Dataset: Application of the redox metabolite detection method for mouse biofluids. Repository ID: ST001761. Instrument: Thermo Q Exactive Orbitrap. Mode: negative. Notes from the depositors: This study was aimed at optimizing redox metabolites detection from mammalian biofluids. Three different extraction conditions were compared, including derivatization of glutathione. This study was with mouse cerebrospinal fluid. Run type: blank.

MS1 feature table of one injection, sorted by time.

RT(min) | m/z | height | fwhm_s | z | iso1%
7.51 | 165.043 | 3.4e5 | 60 | - | -
7.51 | 76.971 | 2.2e5 | 18 | - | -
7.51 | 104.000 | 5.6e4 | 269 | - | -
7.51 | 136.865 | 3.2e4 | 24 | - | -
7.51 | 240.025 | 2.8e4 | 15 | - | -
7.53 | 89.025 | 3.0e5 | 11 | - | -
7.53 | 123.904 | 2.3e5 | 11 | - | -
7.53 | 189.080 | 2.1e5 | 98 | - | -
7.53 | 161.048 | 1.4e5 | 95 | - | -
7.53 | 116.936 | 9.3e4 | 14 | - | -
7.53 | 199.003 | 6.6e4 | 98 | - | -
7.53 | 228.935 | 6.3e4 | 65 | - | -
7.53 | 130.089 | 3.1e4 | 62 | - | -
7.56 | 242.107 | 2.2e5 | 33 | - | -
7.56 | 87.046 | 1.8e5 | 21 | - | -
7.56 | 115.042 | 1.5e5 | 56 | - | -
7.56 | 238.131 | 7.5e4 | 3 | - | -
7.56 | 93.020 | 2.8e4 | 12 | - | -
7.58 | 100.987 | 2.2e5 | 24 | - | -
7.58 | 129.094 | 2.1e5 | 26 | - | -
7.58 | 143.073 | 1.1e5 | 68 | - | -
7.58 | 173.085 | 3.6e4 | 51 | - | -
7.58 | 145.016 | 2.9e4 | 11 | - | -
7.58 | 235.957 | 2.8e4 | 20 | - | -
7.61 | 101.062 | 1.9e5 | 15 | - | -
7.63 | 269.253 | 9.2e4 | 33 | - | -
7.63 | 166.064 | 5.3e4 | 6 | - | -
7.63 | 152.038 | 3.3e4 | 62 | - | -
7.63 | 353.205 | 2.9e4 | 8 | - | -
7.63 | 220.939 | 2.9e4 | 6 | - | -
7.65 | 242.224 | 3.9e4 | 32 | - | -
7.66 | 129.094 | 1.8e5 | 8 | - | -
7.66 | 137.037 | 1.5e5 | 17 | - | -
7.66 | 154.950 | 1.0e5 | 60 | - | -
7.66 | 125.902 | 9.0e4 | 9 | - | -
7.66 | 297.158 | 7.0e4 | 33 | - | -
7.66 | 253.090 | 6.5e4 | 33 | - | -
7.66 | 236.177 | 3.1e4 | 9 | - | -
7.68 | 172.960 | 3.8e5 | 60 | - | -
7.68 | 355.104 | 2.0e5 | 33 | - | -
7.68 | 166.049 | 9.5e4 | 11 | - | -
7.68 | 141.058 | 3.6e4 | 51 | - | -
7.68 | 213.147 | 3.4e4 | 68 | - | -
7.68 | 149.012 | 3.3e4 | 41 | - | -
7.68 | 632.266 | 2.8e4 | 11 | - | -
7.71 | 206.050 | 3.8e5 | 33 | - | -
7.71 | 123.904 | 2.4e5 | 8 | - | -
7.71 | 147.032 | 2.2e5 | 54 | - | -
7.71 | 79.958 | 6.3e4 | 6 | - | -
7.71 | 266.155 | 3.1e4 | 32 | - | -
7.71 | 125.099 | 2.8e4 | 20 | - | -
7.73 | 134.867 | 5.6e4 | 47 | - | -
7.73 | 93.003 | 4.3e4 | 225 | - | -
7.73 | 93.021 | 3.7e4 | 9 | - | -
7.73 | 133.068 | 3.2e4 | 53 | - | -
7.73 | 379.144 | 3.0e4 | 33 | - | -
7.73 | 92.027 | 2.9e4 | 74 | - | -
7.76 | 290.034 | 1.3e5 | 59 | - | -
7.76 | 166.065 | 1.1e5 | 12 | - | -
7.76 | 238.134 | 8.9e4 | 2 | - | -
7.76 | 166.069 | 4.0e4 | 8 | - | -
7.76 | 378.153 | 3.7e4 | 17 | - | -
7.76 | 229.077 | 3.4e4 | 3 | - | -
7.76 | 305.999 | 3.4e4 | 55 | - | -
7.76 | 395.977 | 3.1e4 | 3 | - | -
7.78 | 227.208 | 3.3e5 | 8 | - | -
7.78 | 163.115 | 3.1e5 | 62 | - | -
7.78 | 128.999 | 1.8e5 | 59 | - | -
7.78 | 253.091 | 6.6e4 | 20 | - | -
7.78 | 272.889 | 4.9e4 | 3 | - | -
7.78 | 305.216 | 3.6e4 | 80 | - | -
7.81 | 133.947 | 3.7e5 | 27 | - | -
7.81 | 249.153 | 2.8e5 | 125 | - | -
7.81 | 73.031 | 1.2e5 | 57 | - | -
7.81 | 125.902 | 7.9e4 | 14 | - | -
7.81 | 99.047 | 3.8e4 | 77 | - | -
7.83 | 206.050 | 4.0e5 | 26 | - | -
7.83 | 189.080 | 2.5e5 | 24 | 1 | 10
7.83 | 355.104 | 2.2e5 | 23 | - | -
7.83 | 395.098 | 7.6e4 | 23 | 1 | 6
7.83 | 246.062 | 5.7e4 | 12 | - | -
7.83 | 461.070 | 5.1e4 | 24 | - | -
7.83 | 242.224 | 3.9e4 | 77 | - | -
7.85 | 394.974 | 3.1e5 | 5 | 1 | 13
7.86 | 135.032 | 3.3e5 | 26 | - | -
7.86 | 165.043 | 3.3e5 | 39 | - | -
7.86 | 128.037 | 3.2e5 | 36 | - | -
7.86 | 89.026 | 2.8e5 | 18 | - | -
7.86 | 147.032 | 2.6e5 | 35 | - | -
7.86 | 377.150 | 2.6e5 | 18 | - | -
7.86 | 100.987 | 2.4e5 | 32 | - | -
7.86 | 123.904 | 2.4e5 | 30 | - | -
7.86 | 239.145 | 2.3e5 | 4 | - | -
7.86 | 191.111 | 2.3e5 | 59 | - | -
7.86 | 154.090 | 1.3e5 | 53 | - | -
7.86 | 96.979 | 8.8e4 | 9 | - | -
7.86 | 244.123 | 6.5e4 | 24 | - | -
7.86 | 94.039 | 4.1e4 | 134 | - | -
7.86 | 216.091 | 3.8e4 | 69 | - | -
7.86 | 170.031 | 3.6e4 | 36 | - | -
7.86 | 251.170 | 3.1e4 | 12 | - | -
7.86 | 212.078 | 3.1e4 | 158 | - | -
7.86 | 96.971 | 3.0e4 | 30 | - | -
7.88 | 185.114 | 1.9e5 | 125 | - | -
7.88 | 187.100 | 9.0e4 | 69 | - | -
7.88 | 208.938 | 3.7e4 | 48 | - | -
7.88 | 123.058 | 3.2e4 | 33 | - | -
7.88 | 268.075 | 3.1e4 | 35 | - | -
7.88 | 632.270 | 2.8e4 | 17 | - | -
7.91 | 220.182 | 3.6e5 | 54 | 1 | 9
7.91 | 132.870 | 8.9e4 | 90 | - | -
7.91 | 459.333 | 5.0e4 | 138 | - | -
7.91 | 94.994 | 3.1e4 | 41 | - | -
7.93 | 205.162 | 9.5e4 | 158 | - | -
7.93 | 262.156 | 7.3e4 | 127 | - | -
7.93 | 174.080 | 4.2e4 | 129 | - | -
7.93 | 125.063 | 3.4e4 | 30 | - | -
7.93 | 199.101 | 3.4e4 | 36 | - | -
7.93 | 381.286 | 2.9e4 | 29 | - | -
7.93 | 181.090 | 2.8e4 | 12 | - | -
7.95 | 293.181 | 1.5e5 | 179 | - | -
7.96 | 377.989 | 6.1e4 | 32 | - | -
7.96 | 224.086 | 5.5e4 | 32 | - | -
7.96 | 155.074 | 4.3e4 | 50 | - | -
7.96 | 199.137 | 3.4e4 | 66 | - | -
7.96 | 149.063 | 2.9e4 | 42 | - | -
7.98 | 170.999 | 2.7e5 | 6 | - | -
7.98 | 242.107 | 2.5e5 | 24 | - | -
7.98 | 169.101 | 2.4e5 | 6 | - | -
7.98 | 114.938 | 2.3e5 | 32 | - | -
7.98 | 137.038 | 1.9e5 | 51 | - | -
7.98 | 279.236 | 1.5e5 | 113 | - | -
7.98 | 140.074 | 1.4e5 | 32 | - | -
7.98 | 95.982 | 1.3e5 | 38 | - | -
7.98 | 188.096 | 1.3e5 | 6 | - | -
7.98 | 248.977 | 1.2e5 | 3 | - | -
7.98 | 115.005 | 1.1e5 | 6 | - | -
7.98 | 125.902 | 8.2e4 | 9 | - | -
7.98 | 228.208 | 7.1e4 | 72 | - | -
7.98 | 79.959 | 7.0e4 | 14 | - | -
7.98 | 272.023 | 6.6e4 | 24 | - | -
7.98 | 140.001 | 5.5e4 | 6 | - | -
7.98 | 154.017 | 5.5e4 | 27 | - | -
7.98 | 143.037 | 5.4e4 | 143 | - | -
7.98 | 235.125 | 5.2e4 | 45 | - | -
7.98 | 306.990 | 4.7e4 | 4 | - | -
7.98 | 238.112 | 4.6e4 | 3 | - | -
7.98 | 294.184 | 4.4e4 | 36 | - | -
7.98 | 260.133 | 3.8e4 | 5 | - | -
7.98 | 257.985 | 3.5e4 | 3 | - | -
7.98 | 156.069 | 3.5e4 | 6 | - | -
7.98 | 207.053 | 3.3e4 | 33 | - | -
7.98 | 136.976 | 3.3e4 | 18 | - | -
7.98 | 192.106 | 3.1e4 | 29 | - | -
7.98 | 201.080 | 3.0e4 | 26 | - | -
7.98 | 181.029 | 3.0e4 | 11 | - | -
7.98 | 417.981 | 2.9e4 | 21 | - | -
7.98 | 93.020 | 2.8e4 | 6 | - | -
8.00 | 312.016 | 1.4e5 | 30 | 1 | 10
8.01 | 250.041 | 1.1e5 | 24 | - | -
8.01 | 284.271 | 8.1e4 | 89 | - | -
8.01 | 84.010 | 7.8e4 | 180 | - | -
8.01 | 298.051 | 3.6e4 | 6 | - | -
8.01 | 146.048 | 3.3e4 | 59 | - | -
8.01 | 327.989 | 3.2e4 | 16 | - | -
8.06 | 133.089 | 1.2e5 | 36 | - | -
8.06 | 213.189 | 9.8e4 | 158 | - | -
8.06 | 269.252 | 8.8e4 | 110 | - | -
8.06 | 184.963 | 3.6e4 | 18 | - | -
8.08 | 101.062 | 2.0e5 | 32 | - | -
8.08 | 117.021 | 1.2e5 | 38 | - | -
8.08 | 265.167 | 3.2e4 | 32 | - | -
8.11 | 239.142 | 3.5e5 | 4 | - | -
8.11 | 170.999 | 2.2e5 | 6 | - | -
8.11 | 159.069 | 2.0e5 | 137 | 1 | 8
8.11 | 115.005 | 1.4e5 | 6 | - | -
8.11 | 248.975 | 8.9e4 | 4 | - | -
8.11 | 201.983 | 6.2e4 | 8 | - | -
8.11 | 140.000 | 5.6e4 | 6 | - | -
8.11 | 260.131 | 4.4e4 | 3 | - | -
8.11 | 306.988 | 4.2e4 | 5 | - | -
8.11 | 166.017 | 3.9e4 | 20 | - | -
8.11 | 139.017 | 3.4e4 | 14 | - | -
8.11 | 233.023 | 3.4e4 | 4 | - | -
8.11 | 229.075 | 3.3e4 | 14 | - | -
8.11 | 181.027 | 3.3e4 | 8 | - | -
8.11 | 173.085 | 3.2e4 | 23 | - | -
8.11 | 243.109 | 3.2e4 | 6 | - | -
8.11 | 238.110 | 2.8e4 | 3 | - | -
8.13 | 76.971 | 2.3e5 | 33 | - | -
8.13 | 253.220 | 2.1e5 | 125 | - | -
8.13 | 235.173 | 1.3e5 | 125 | - | -
8.13 | 173.048 | 7.6e4 | 81 | - | -
8.13 | 337.210 | 2.9e4 | 29 | - | -
8.13 | 93.020 | 2.8e4 | 12 | - | -
8.15 | 223.032 | 8.8e4 | 33 | - | -
8.16 | 241.220 | 2.0e5 | 127 | - | -
8.16 | 129.094 | 1.9e5 | 36 | - | -
8.16 | 125.901 | 5.9e4 | 8 | - | -
8.16 | 353.205 | 3.5e4 | 21 | - | -
